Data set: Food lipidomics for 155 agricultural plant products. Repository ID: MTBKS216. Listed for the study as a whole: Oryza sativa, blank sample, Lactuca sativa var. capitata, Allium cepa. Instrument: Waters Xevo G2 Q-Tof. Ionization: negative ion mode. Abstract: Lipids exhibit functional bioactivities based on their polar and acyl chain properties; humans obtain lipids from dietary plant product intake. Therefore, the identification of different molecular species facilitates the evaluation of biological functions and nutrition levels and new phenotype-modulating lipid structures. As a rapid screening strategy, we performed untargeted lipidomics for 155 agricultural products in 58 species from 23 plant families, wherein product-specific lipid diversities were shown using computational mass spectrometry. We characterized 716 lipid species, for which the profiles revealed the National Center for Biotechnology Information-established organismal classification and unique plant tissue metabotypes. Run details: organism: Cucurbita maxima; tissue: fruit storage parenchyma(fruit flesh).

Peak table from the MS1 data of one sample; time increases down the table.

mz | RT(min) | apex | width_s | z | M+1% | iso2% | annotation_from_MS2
752.487 | 2.97 | 1.3e3 | 5 | - | - | - |
617.400 | 2.97 | 8.2e2 | 1 | 1 | 57 | - |
1117.652 | 2.97 | 1.9e3 | 6 | 1 | 60 | - |
1164.662 | 2.97 | 1.9e3 | 7 | - | - | - |
180.840 | 2.97 | 1.4e3 | 4 | - | - | - |
281.250 | 2.98 | 2.9e3 | 3 | 1 | 13 | - |
997.584 | 2.98 | 1.0e3 | 2 | - | - | - |
195.812 | 2.99 | 1.0e3 | 6 | - | - | - |
857.519 | 3.00 | 1.1e3 | 3 | - | - | - |
777.491 | 3.00 | 5.0e3 | 4 | 1 | 39 | - |
860.533 | 3.00 | 9.4e2 | 6 | - | - | - |
197.809 | 3.00 | 8.1e2 | 3 | - | - | - |
831.495 | 3.01 | 1.5e3 | 4 | 1 | 70 | - |
847.501 | 3.02 | 1.2e3 | 5 | - | - | - |
916.550 | 3.02 | 8.8e2 | 2 | - | - | - |
759.485 | 3.02 | 1.7e3 | 7 | - | - | - |
144.882 | 3.02 | 7.9e2 | 2 | - | - | - |
761.497 | 3.03 | 6.3e3 | 6 | 1 | 45 | - | C40H75O11P [M-H]-
971.595 | 3.03 | 4.9e3 | 6 | 1 | 63 | 31 |
1069.570 | 3.03 | 8.4e2 | 3 | 1 | 82 | - |
1007.568 | 3.04 | 1.3e3 | 3 | - | - | - |
975.587 | 3.04 | 2.7e3 | 4 | - | - | - |
945.581 | 3.05 | 2.2e3 | 4 | 1 | 63 | - |
176.843 | 3.05 | 1.7e3 | 8 | - | - | - |
890.547 | 3.05 | 1.3e3 | 2 | - | - | - |
965.560 | 3.05 | 9.2e2 | 4 | - | - | - |
991.574 | 3.06 | 2.5e3 | 6 | 1 | 70 | 48 |
1018.600 | 3.06 | 2.1e3 | 6 | - | - | - |
929.583 | 3.06 | 2.0e3 | 6 | 1 | 58 | - |
779.507 | 3.06 | 9.4e2 | 4 | - | - | - |
760.484 | 3.06 | 9.3e2 | 8 | - | - | - |
109.042 | 3.06 | 9.1e2 | 3 | - | - | - |
976.593 | 3.06 | 1.4e3 | 6 | - | - | - |
890.528 | 3.06 | 1.3e3 | 2 | 1 | 50 | - |
781.509 | 3.06 | 8.4e2 | 4 | - | - | - |
1017.593 | 3.07 | 2.5e3 | 5 | - | - | - |
1000.594 | 3.07 | 1.4e3 | 8 | - | - | - |
858.548 | 3.07 | 1.4e3 | 3 | - | - | - |
1003.610 | 3.07 | 1.4e3 | 2 | 1 | 36 | 16 |
955.598 | 3.07 | 4.6e3 | 4 | 1 | 65 | 19 |
1019.604 | 3.08 | 1.5e3 | 4 | - | - | - |
1001.605 | 3.08 | 6.4e3 | 7 | - | - | - |
816.536 | 3.08 | 2.2e3 | 2 | - | - | - |
999.588 | 3.08 | 2.0e3 | 3 | - | - | - |
1003.603 | 3.09 | 1.6e3 | 6 | - | - | - |
875.539 | 3.10 | 9.6e2 | 3 | - | - | - |
1053.580 | 3.10 | 8.0e2 | 4 | - | - | - |
829.508 | 3.11 | 1.3e3 | 6 | - | - | - |
808.537 | 3.11 | 1.3e3 | 3 | - | - | - |
843.505 | 3.11 | 1.3e3 | 6 | 1 | 69 | - |
854.535 | 3.11 | 3.3e3 | 6 | 1 | 42 | - |
853.536 | 3.11 | 3.0e3 | 5 | - | - | - |
832.538 | 3.11 | 2.1e3 | 5 | 1 | 34 | - |
828.518 | 3.11 | 1.7e3 | 5 | - | - | - |
817.544 | 3.11 | 1.6e3 | 6 | 1 | 30 | - |
859.537 | 3.11 | 1.5e3 | 7 | - | - | - |
109.039 | 3.11 | 9.1e2 | 9 | - | - | - |
609.398 | 3.11 | 8.3e2 | 3 | - | - | - |
619.424 | 3.13 | 6.3e3 | 4 | 1 | 42 | 8 |
870.525 | 3.13 | 9.7e2 | 5 | 1 | 44 | - |
789.520 | 3.13 | 8.8e2 | 6 | - | - | - |
792.544 | 3.14 | 1.1e3 | 3 | - | - | - |
837.540 | 3.14 | 7.4e3 | 5 | 1 | 61 | - |
999.599 | 3.14 | 1.7e3 | 5 | - | - | - |
744.485 | 3.14 | 1.0e3 | 4 | - | - | - |
843.558 | 3.15 | 3.5e3 | 7 | - | - | - |
745.486 | 3.15 | 8.6e2 | 3 | - | - | - |
728.489 | 3.16 | 3.0e3 | 5 | 1 | 37 | - |
827.509 | 3.16 | 2.6e3 | 6 | - | - | - |
858.558 | 3.17 | 2.9e3 | 7 | 1 | 55 | 35 |
754.507 | 3.17 | 1.6e3 | 7 | - | - | - |
842.560 | 3.18 | 5.1e3 | 7 | - | - | - |
844.561 | 3.18 | 9.3e2 | 5 | - | - | - |
835.529 | 3.18 | 1.4e3 | 9 | - | - | - |
839.514 | 3.19 | 1.0e3 | 2 | - | - | - |
948.608 | 3.20 | 1.1e3 | 4 | - | - | - |
837.491 | 3.20 | 3.5e3 | 2 | 1 | 54 | - |
840.545 | 3.20 | 1.4e3 | 7 | 1 | 42 | - |
671.469 | 3.20 | 8.2e2 | 3 | - | - | - |
968.588 | 3.20 | 7.7e2 | 2 | - | - | - |
977.609 | 3.21 | 2.0e3 | 6 | 1 | 56 | 23 |
669.450 | 3.21 | 8.5e2 | 8 | - | - | - |
932.609 | 3.21 | 8.1e2 | 7 | - | - | - |
607.427 | 3.21 | 2.8e3 | 3 | 1 | 36 | - |
947.601 | 3.21 | 1.8e3 | 5 | - | - | - |
908.553 | 3.21 | 9.4e2 | 4 | - | - | - |
993.605 | 3.21 | 1.3e3 | 6 | - | - | - |
892.562 | 3.22 | 1.6e3 | 5 | - | - | - |
197.808 | 3.22 | 8.6e2 | 6 | - | - | - |
836.528 | 3.23 | 1.3e3 | 5 | - | - | - |
1010.599 | 3.23 | 8.0e2 | 2 | 1 | 65 | - |
841.536 | 3.23 | 7.9e2 | 2 | - | - | - |
893.558 | 3.24 | 1.1e3 | 6 | - | - | - |
609.397 | 3.24 | 3.3e3 | 4 | - | - | - |
973.617 | 3.24 | 2.3e3 | 4 | 1 | 77 | - |
835.541 | 3.24 | 1.4e3 | 3 | - | - | - |
1020.616 | 3.24 | 9.9e2 | 3 | 1 | 49 | - |
1019.627 | 3.24 | 9.9e2 | 5 | - | - | - |
619.425 | 3.25 | 1.5e4 | 4 | 1 | 51 | 11 |
1305.698 | 3.25 | 3.1e3 | 4 | 1 | 69 | 33 |
1259.689 | 3.25 | 2.5e3 | 4 | 1 | 96 | - |
957.621 | 3.25 | 1.9e3 | 6 | 1 | 42 | - |
931.609 | 3.25 | 1.6e3 | 7 | - | - | - |
1003.625 | 3.27 | 3.2e3 | 6 | 1 | 34 | 14 |
791.535 | 3.27 | 9.7e2 | 9 | - | - | - |
855.553 | 3.28 | 3.4e3 | 6 | - | - | - |
834.557 | 3.28 | 2.2e3 | 6 | - | - | - |
1001.618 | 3.28 | 8.6e2 | 10 | - | - | - |
845.523 | 3.29 | 2.1e3 | 4 | 1 | 53 | - |
746.501 | 3.29 | 1.4e3 | 5 | 1 | 56 | 18 |
872.545 | 3.29 | 1.1e3 | 8 | - | - | - |
109.039 | 3.29 | 8.7e2 | 15 | - | - | - |
818.555 | 3.30 | 3.0e3 | 11 | 1 | 46 | 14 |
873.558 | 3.30 | 1.0e3 | 4 | 1 | 36 | - |
829.527 | 3.31 | 3.8e3 | 7 | 1 | 61 | 46 |
856.550 | 3.31 | 3.4e3 | 7 | 1 | 52 | - |
809.548 | 3.31 | 2.6e3 | 8 | 1 | 49 | 20 |
818.560 | 3.31 | 2.5e3 | 6 | 1 | 55 | - |
813.540 | 3.31 | 1.7e3 | 4 | 1 | 44 | - |
793.551 | 3.32 | 2.7e3 | 7 | 1 | 54 | - |
860.573 | 3.32 | 2.0e3 | 7 | 1 | 56 | - |
861.566 | 3.32 | 1.1e3 | 8 | - | - | - |
839.555 | 3.33 | 1.1e4 | 8 | - | - | - |
730.507 | 3.33 | 2.7e3 | 7 | 1 | 37 | - |
1133.603 | 3.33 | 9.3e2 | 6 | - | - | - |
621.440 | 3.35 | 2.1e4 | 5 | 1 | 30 | 8 |
1143.638 | 3.35 | 1.1e4 | 5 | 1 | 70 | 25 |
1097.630 | 3.35 | 4.0e3 | 5 | 1 | 79 | - |
611.412 | 3.35 | 3.0e3 | 6 | 1 | 33 | 43 |
844.574 | 3.35 | 3.0e3 | 8 | 1 | 65 | 24 |
841.563 | 3.35 | 2.2e3 | 9 | - | - | - |
1134.611 | 3.35 | 1.1e3 | 6 | - | - | - |
756.529 | 3.35 | 7.9e2 | 6 | 1 | 64 | 43 |
837.541 | 3.39 | 2.4e3 | 9 | - | - | - |
841.508 | 3.39 | 2.0e3 | 4 | - | - | - |
729.487 | 3.41 | 1.1e3 | 3 | - | - | - |
827.511 | 3.41 | 9.1e2 | 7 | - | - | - |
816.544 | 3.41 | 1.0e3 | 9 | - | - | - |
754.512 | 3.42 | 8.8e2 | 3 | - | - | - |
854.529 | 3.42 | 8.3e2 | 8 | - | - | - |
1307.704 | 3.43 | 8.4e3 | 4 | 1 | 68 | 30 |
1297.673 | 3.43 | 2.1e3 | 3 | - | - | - |
1299.673 | 3.43 | 1.3e3 | 3 | - | - | - |
817.552 | 3.43 | 7.7e2 | 8 | - | - | - |
1261.698 | 3.44 | 8.0e3 | 3 | 1 | 75 | 25 |
669.445 | 3.45 | 8.1e2 | 10 | - | - | - |
1298.684 | 3.46 | 1.4e3 | 4 | - | - | - |
1359.674 | 3.46 | 1.0e3 | 3 | - | - | - |
832.553 | 3.46 | 2.2e3 | 3 | 1 | 72 | 28 |
805.516 | 3.46 | 1.1e3 | 5 | 1 | 36 | - |
857.566 | 3.47 | 4.4e3 | 5 | 1 | 79 | - |
811.557 | 3.47 | 2.7e3 | 5 | - | - | - |
847.539 | 3.47 | 2.5e3 | 4 | 1 | 57 | 52 |
831.541 | 3.47 | 2.2e3 | 4 | - | - | - |
874.553 | 3.47 | 1.7e3 | 4 | 1 | 48 | 30 |
842.570 | 3.47 | 3.4e3 | 3 | 1 | 35 | - |
109.041 | 3.47 | 8.6e2 | 13 | - | - | - |
795.566 | 3.48 | 1.2e3 | 6 | 1 | 63 | - |
197.808 | 3.48 | 9.5e2 | 2 | - | - | - |
981.582 | 3.49 | 1.7e4 | 4 | 1 | 58 | 22 |
935.579 | 3.49 | 3.2e3 | 6 | - | - | - |
998.578 | 3.49 | 1.1e3 | 2 | 1 | 41 | - |
815.501 | 3.51 | 5.3e4 | 5 | 1 | 48 | 20 |
180.840 | 3.51 | 1.1e3 | 31 | - | - | - |
1145.651 | 3.54 | 3.0e4 | 5 | - | - | - |
831.507 | 3.54 | 2.6e4 | 5 | 1 | 45 | - | PI 34:3, C43H77O13P [M-H]-
1147.653 | 3.54 | 7.0e3 | 6 | 1 | 27 | - |
929.477 | 3.54 | 8.0e2 | 5 | - | - | - |
1099.644 | 3.56 | 7.8e3 | 6 | 1 | 69 | - |
176.844 | 3.56 | 1.7e3 | 23 | - | - | - |
1136.627 | 3.56 | 1.4e3 | 6 | - | - | - |
857.527 | 3.58 | 3.1e3 | 5 | - | - | - |
839.555 | 3.58 | 2.2e3 | 7 | 1 | 53 | - |
791.509 | 3.58 | 1.4e3 | 10 | - | - | - |
957.581 | 3.58 | 9.3e2 | 4 | - | - | - |
822.532 | 3.60 | 7.0e3 | 6 | 1 | 43 | 14 |
856.546 | 3.60 | 9.2e2 | 8 | - | - | - |
1309.719 | 3.62 | 3.6e3 | 4 | 1 | 57 | 24 |
743.489 | 3.63 | 4.2e4 | 4 | 1 | 47 | 14 | PG 34:3, C40H73O10P [M-H]-
1487.989 | 3.63 | 3.2e3 | 3 | - | - | - |
1263.715 | 3.63 | 2.9e3 | 4 | 1 | 73 | - |
841.457 | 3.63 | 2.6e3 | 2 | 1 | 59 | - |
740.488 | 3.64 | 1.2e3 | 7 | - | - | - |
817.516 | 3.67 | 5.3e4 | 5 | 1 | 49 | 17 |
937.591 | 3.67 | 7.3e3 | 4 | - | - | - |
1121.650 | 3.67 | 4.9e3 | 5 | 1 | 59 | - |
974.573 | 3.67 | 2.0e3 | 6 | - | - | - |
1075.642 | 3.67 | 1.5e3 | 5 | 1 | 51 | 15 |
899.542 | 3.67 | 1.0e3 | 7 | - | - | - |
755.505 | 3.67 | 8.6e2 | 5 | - | - | - |
983.597 | 3.69 | 3.5e4 | 6 | 1 | 57 | 21 |
833.522 | 3.69 | 2.9e4 | 7 | 1 | 48 | 14 | PI 34:2, C43H79O13P [M-H]-
1000.592 | 3.69 | 1.7e3 | 7 | - | - | - |
898.563 | 3.69 | 1.6e3 | 5 | - | - | - |
1147.666 | 3.72 | 2.2e4 | 7 | 1 | 68 | - |
843.532 | 3.72 | 2.2e4 | 5 | 1 | 55 | 22 | SQDG 36:3, C45H80O12S [M-H]-
1102.666 | 3.75 | 3.3e3 | 8 | - | - | - |
677.503 | 3.75 | 1.0e3 | 9 | 1 | 34 | - |
745.504 | 3.81 | 5.6e4 | 6 | 1 | 47 | 13 | C40H75O10P [M-H]-
824.545 | 3.81 | 1.1e4 | 6 | 1 | 53 | 13 | PC 36:5, C44H78NO8P [M+HCOO]-
859.537 | 3.81 | 2.9e3 | 15 | - | - | - |
875.550 | 3.83 | 3.4e3 | 6 | - | - | - |
959.596 | 3.85 | 1.6e4 | 6 | 1 | 62 | 17 |
756.519 | 3.85 | 2.5e3 | 6 | - | - | - |
819.529 | 3.88 | 4.3e4 | 6 | 1 | 47 | - |
985.610 | 3.88 | 4.2e4 | 6 | 1 | 64 | - |
939.606 | 3.88 | 7.9e3 | 9 | 1 | 50 | - |
900.558 | 3.88 | 2.5e3 | 6 | 1 | 57 | - |
1002.601 | 3.88 | 1.7e3 | 4 | 1 | 55 | - |
1124.659 | 3.88 | 1.5e3 | 5 | - | - | - |
976.587 | 3.88 | 1.4e3 | 5 | 1 | 80 | - |
771.524 | 3.88 | 9.4e2 | 6 | 1 | 50 | - |
835.535 | 3.91 | 2.2e4 | 6 | 1 | 16 | 11 | PI 34:1, C43H81O13P [M-H]-
847.541 | 3.91 | 1.8e3 | 7 | - | - | - |
721.503 | 3.93 | 3.0e4 | 5 | 1 | 40 | - | PG 32:0, C38H75O10P [M-H]-
845.547 | 3.93 | 1.1e4 | 10 | - | - | - | SQDG 36:2, C45H82O12S [M-H]-
1149.681 | 3.93 | 7.4e3 | 7 | 1 | 69 | - |
821.542 | 3.96 | 3.6e4 | 7 | 1 | 48 | 18 |
800.545 | 3.96 | 1.4e4 | 9 | 1 | 40 | - | PC 34:3, C42H78NO8P [M+HCOO]-
712.493 | 3.96 | 1.3e4 | 6 | 1 | 50 | - | PE 34:3, C39H72NO8P [M-H]-
1498.039 | 3.99 | 5.3e3 | 8 | - | - | - |
767.530 | 3.99 | 1.5e3 | 9 | 1 | 40 | - |
1526.058 | 3.99 | 1.3e3 | 9 | - | - | - |
747.517 | 4.03 | 7.3e4 | 7 | 1 | 46 | - |
826.560 | 4.03 | 1.5e4 | 9 | 1 | 47 | 11 |
1496.037 | 4.03 | 1.2e4 | 6 | - | - | - |
876.557 | 4.03 | 8.5e3 | 12 | 1 | 52 | - | C45H83NO13P-
738.504 | 4.03 | 4.2e3 | 7 | - | - | - |
861.547 | 4.03 | 3.0e3 | 9 | 1 | 41 | - |
915.597 | 4.03 | 2.3e3 | 8 | - | - | - |
961.608 | 4.06 | 2.2e4 | 11 | 1 | 46 | 14 |
759.538 | 4.06 | 1.4e3 | 8 | - | - | - |
952.587 | 4.06 | 8.4e2 | 5 | - | - | - |
987.623 | 4.11 | 3.8e4 | 5 | 1 | 53 | 19 |
941.621 | 4.11 | 5.9e3 | 4 | 1 | 63 | 19 |
902.575 | 4.11 | 4.2e3 | 5 | 1 | 58 | - |
977.593 | 4.11 | 3.8e3 | 5 | 1 | 54 | - |
1004.612 | 4.11 | 2.6e3 | 5 | - | - | - |
1026.641 | 4.11 | 1.0e3 | 9 | - | - | - |
761.534 | 4.12 | 4.1e3 | 6 | - | - | - |
1039.591 | 4.12 | 1.2e3 | 5 | - | - | - |
784.547 | 4.12 | 1.1e3 | 2 | 1 | 33 | 18 |
773.535 | 4.13 | 2.2e3 | 6 | 1 | 42 | - |
797.541 | 4.14 | 1.1e4 | 5 | 1 | 63 | - |
787.514 | 4.14 | 2.2e3 | 3 | 1 | 58 | 27 |
1151.689 | 4.16 | 1.6e3 | 7 | - | - | - |
714.508 | 4.19 | 2.4e4 | 7 | 1 | 44 | 12 | PE 34:2, C39H74NO8P [M-H]-
802.559 | 4.19 | 2.0e4 | 7 | 1 | 42 | 17 |
813.527 | 4.19 | 6.1e3 | 7 | 1 | 51 | 45 |
840.552 | 4.19 | 4.3e3 | 7 | 1 | 55 | 19 |
823.556 | 4.21 | 5.4e4 | 7 | 1 | 55 | 14 |
1495.064 | 4.21 | 1.8e3 | 6 | - | - | - |
777.555 | 4.21 | 1.3e3 | 11 | 1 | 31 | - |
863.567 | 4.23 | 4.8e3 | 5 | - | - | - |
770.549 | 4.23 | 1.5e3 | 5 | - | - | - |
828.574 | 4.26 | 2.1e4 | 10 | 1 | 56 | - |
878.575 | 4.26 | 9.3e3 | 7 | 1 | 59 | - |
740.522 | 4.26 | 8.5e3 | 5 | - | - | - | PE 36:3, C41H76NO8P [M-H]-
742.535 | 4.26 | 1.6e3 | 7 | - | - | - |
865.574 | 4.26 | 7.7e2 | 14 | - | - | - |
749.533 | 4.30 | 2.6e4 | 7 | 1 | 48 | 11 | PG 34:0, C40H79O10P [M-H]-
963.626 | 4.30 | 6.7e3 | 6 | 1 | 41 | - |
904.592 | 4.33 | 2.8e3 | 6 | - | - | - |
775.547 | 4.35 | 4.3e3 | 6 | 1 | 54 | - |
1006.636 | 4.35 | 1.1e3 | 7 | - | - | - |
1041.607 | 4.35 | 9.4e2 | 5 | - | - | - |
989.639 | 4.37 | 2.0e4 | 6 | 1 | 65 | 22 |
789.530 | 4.37 | 4.8e3 | 5 | 1 | 44 | - |
816.546 | 4.37 | 4.0e3 | 9 | - | - | - |
943.639 | 4.37 | 3.2e3 | 6 | 1 | 66 | 17 |
979.609 | 4.37 | 2.2e3 | 7 | 1 | 53 | - |
1007.620 | 4.37 | 8.3e2 | 6 | - | - | - |
799.557 | 4.39 | 2.5e4 | 5 | 1 | 54 | 17 |
763.545 | 4.40 | 1.2e3 | 4 | - | - | - |
825.572 | 4.46 | 6.1e4 | 7 | 1 | 55 | 18 |
804.576 | 4.46 | 2.2e4 | 10 | 1 | 52 | 13 |
716.523 | 4.46 | 1.7e4 | 8 | 1 | 37 | 12 | PE 34:1, C39H76NO8P [M-H]-
815.544 | 4.46 | 5.7e3 | 6 | - | - | - |
842.566 | 4.46 | 4.5e3 | 6 | 1 | 54 | 24 |
1497.090 | 4.46 | 3.8e3 | 5 | 1 | 77 | 54 |
817.547 | 4.46 | 3.0e3 | 11 | 1 | 54 | - |
1585.147 | 4.46 | 1.5e3 | 6 | 1 | 93 | 54 |
839.586 | 4.46 | 1.5e3 | 11 | - | - | - |
864.590 | 4.47 | 1.1e3 | 9 | - | - | - |
770.570 | 4.53 | 9.2e2 | 6 | - | - | - |
830.591 | 4.55 | 3.5e4 | 9 | 1 | 49 | 14 | PC 36:2, C44H84NO8P [M+HCOO]-
742.539 | 4.55 | 5.3e3 | 8 | 1 | 46 | 21 |
176.840 | 4.59 | 1.2e3 | 6 | - | - | - |
669.453 | 4.63 | 1.5e3 | 7 | 1 | 27 | - |
801.572 | 4.66 | 2.2e4 | 5 | 1 | 51 | 15 |
791.546 | 4.66 | 4.4e3 | 5 | 1 | 54 | 54 |
906.607 | 4.66 | 1.1e3 | 5 | 1 | 85 | - |
581.526 | 4.67 | 3.8e3 | 5 | 1 | 49 | - |
777.566 | 4.67 | 3.5e3 | 5 | 1 | 58 | 20 |
991.655 | 4.68 | 1.5e3 | 4 | - | - | - |
827.589 | 4.74 | 8.1e4 | 6 | 1 | 55 | 16 |
817.561 | 4.74 | 9.5e3 | 7 | 1 | 52 | 49 |
866.608 | 4.74 | 2.2e3 | 6 | 1 | 61 | 29 |
841.606 | 4.74 | 2.1e3 | 6 | - | - | - |
865.622 | 4.74 | 1.4e3 | 7 | - | - | - |
895.575 | 4.74 | 8.0e2 | 8 | - | - | - |
844.582 | 4.76 | 7.4e3 | 7 | 1 | 48 | 18 |
879.551 | 4.76 | 2.4e3 | 8 | 1 | 83 | 39 |
781.588 | 4.76 | 1.7e3 | 5 | - | - | - |
870.593 | 4.76 | 9.0e2 | 6 | 1 | 80 | - |
860.640 | 4.80 | 1.0e3 | 4 | - | - | - |
853.601 | 4.84 | 1.2e3 | 4 | 1 | 45 | - |
142.885 | 4.84 | 8.4e2 | 2 | - | - | - |
669.451 | 4.84 | 1.5e3 | 15 | - | - | - |
842.599 | 4.86 | 8.4e2 | 6 | - | - | - |
841.602 | 4.87 | 1.3e3 | 3 | 1 | 47 | - |
833.588 | 4.88 | 7.8e2 | 3 | - | - | - |
805.569 | 4.88 | 1.3e3 | 3 | - | - | - |
744.556 | 4.89 | 5.0e3 | 5 | 1 | 47 | - |
844.605 | 4.89 | 8.4e2 | 2 | - | - | - |
178.842 | 4.90 | 2.0e3 | 68 | - | - | - |
670.457 | 4.91 | 8.4e2 | 2 | - | - | - |
832.604 | 4.95 | 2.8e3 | 9 | - | - | - |
830.586 | 4.95 | 1.5e3 | 2 | - | - | - |
945.699 | 4.96 | 8.0e2 | 4 | - | - | - |
178.842 | 4.97 | 2.2e3 | 18 | - | - | - |
833.606 | 4.97 | 1.4e3 | 7 | - | - | - |
176.844 | 4.97 | 1.3e3 | 4 | - | - | - |
803.581 | 4.98 | 1.5e3 | 1 | - | - | - |
830.597 | 4.99 | 1.5e3 | 4 | - | - | - |
805.590 | 4.99 | 8.6e2 | 7 | - | - | - |
794.551 | 4.99 | 7.8e2 | 1 | - | - | - |
803.588 | 5.00 | 2.6e3 | 3 | - | - | - |
671.464 | 5.01 | 1.1e3 | 6 | - | - | - |
864.624 | 5.01 | 1.0e3 | 4 | - | - | - |
958.642 | 5.01 | 8.0e2 | 3 | - | - | - |
874.660 | 5.01 | 1.2e3 | 5 | - | - | - |
864.637 | 5.01 | 1.1e3 | 4 | - | - | - |
669.447 | 5.02 | 1.1e3 | 3 | - | - | - |
972.720 | 5.02 | 1.1e3 | 9 | - | - | - |
109.040 | 5.03 | 1.2e3 | 8 | - | - | - |
197.807 | 5.03 | 1.0e3 | 8 | - | - | - |
833.614 | 5.04 | 9.0e2 | 5 | - | - | - |
770.572 | 5.05 | 1.1e3 | 5 | - | - | - |
956.722 | 5.06 | 8.5e2 | 3 | - | - | - |
771.570 | 5.07 | 8.6e2 | 4 | - | - | - |
197.811 | 5.07 | 1.0e3 | 2 | - | - | - |
822.578 | 5.07 | 8.8e2 | 4 | - | - | - |
833.600 | 5.07 | 7.8e2 | 2 | - | - | - |
935.620 | 5.09 | 1.2e3 | 1 | - | - | - |
847.596 | 5.09 | 1.1e3 | 5 | - | - | - |
829.604 | 5.09 | 6.0e3 | 4 | 1 | 66 | - |
819.577 | 5.10 | 2.7e3 | 5 | 1 | 53 | 50 |
934.642 | 5.11 | 1.2e3 | 2 | 1 | 78 | - |
881.564 | 5.11 | 8.6e2 | 5 | 1 | 80 | 38 |
109.041 | 5.12 | 1.2e3 | 5 | - | - | - |
881.577 | 5.12 | 7.9e2 | 4 | 1 | 87 | - |
609.556 | 5.13 | 3.5e3 | 4 | 1 | 54 | - |
626.548 | 5.14 | 8.6e2 | 5 | - | - | - |
669.452 | 5.15 | 1.4e3 | 12 | - | - | - |
195.811 | 5.15 | 1.1e3 | 19 | - | - | - |
176.844 | 5.16 | 1.3e3 | 11 | - | - | - |
855.617 | 5.17 | 9.6e2 | 5 | 1 | 68 | - |
973.725 | 5.19 | 1.2e3 | 5 | - | - | - |
197.809 | 5.19 | 1.1e3 | 6 | - | - | - |
963.706 | 5.20 | 7.8e2 | 3 | - | - | - |
180.839 | 5.21 | 1.4e3 | 11 | - | - | - |
670.464 | 5.21 | 9.4e2 | 3 | - | - | - |
671.459 | 5.21 | 1.2e3 | 5 | - | - | - |
693.461 | 5.21 | 8.8e2 | 3 | - | - | - |
937.534 | 5.24 | 8.8e2 | 6 | 1 | 75 | 38 |
956.669 | 5.24 | 7.8e2 | 3 | - | - | - |
878.649 | 5.26 | 6.1e3 | 5 | 1 | 61 | 49 |
842.672 | 5.26 | 4.7e3 | 4 | 1 | 50 | 19 |
879.649 | 5.26 | 3.9e3 | 5 | 1 | 76 | - |
905.672 | 5.26 | 3.2e3 | 5 | 1 | 55 | - |
940.637 | 5.26 | 2.0e3 | 5 | 1 | 67 | 22 |
888.677 | 5.27 | 8.4e3 | 5 | 1 | 51 | 14 |
960.653 | 5.30 | 1.2e3 | 6 | - | - | - |
881.650 | 5.30 | 1.2e3 | 1 | - | - | - |
787.609 | 5.31 | 1.2e3 | 5 | 1 | 61 | - |
671.465 | 5.33 | 1.0e3 | 10 | - | - | - |
195.811 | 5.35 | 1.1e3 | 4 | - | - | - |
772.584 | 5.36 | 2.6e3 | 5 | - | - | - |
197.807 | 5.38 | 1.3e3 | 11 | - | - | - |
669.448 | 5.38 | 1.6e3 | 12 | 1 | 53 | - |
109.041 | 5.38 | 1.1e3 | 4 | - | - | - |
947.712 | 5.38 | 8.7e2 | 4 | - | - | - |
860.637 | 5.41 | 1.4e3 | 4 | 1 | 41 | - |
870.662 | 5.41 | 1.6e3 | 3 | 1 | 51 | - |
974.722 | 5.43 | 8.5e2 | 5 | 1 | 92 | - |
178.842 | 5.43 | 2.8e3 | 52 | - | - | - |
831.614 | 5.45 | 8.4e2 | 3 | 1 | 68 | - |
671.465 | 5.45 | 8.3e2 | 6 | - | - | - |
860.630 | 5.45 | 8.0e2 | 2 | - | - | - |
669.445 | 5.48 | 1.6e3 | 3 | - | - | - |
892.664 | 5.49 | 1.7e3 | 4 | 1 | 48 | - |
919.682 | 5.49 | 8.7e2 | 4 | 1 | 56 | - |
973.734 | 5.49 | 8.2e2 | 5 | - | - | - |
810.599 | 5.49 | 1.3e3 | 4 | 1 | 53 | - |
903.688 | 5.49 | 1.0e3 | 4 | - | - | - |
902.697 | 5.50 | 1.6e3 | 3 | - | - | - |
197.809 | 5.50 | 1.3e3 | 9 | - | - | - |
974.667 | 5.50 | 9.9e2 | 4 | - | - | - |
879.634 | 5.50 | 1.6e3 | 4 | 1 | 54 | - |
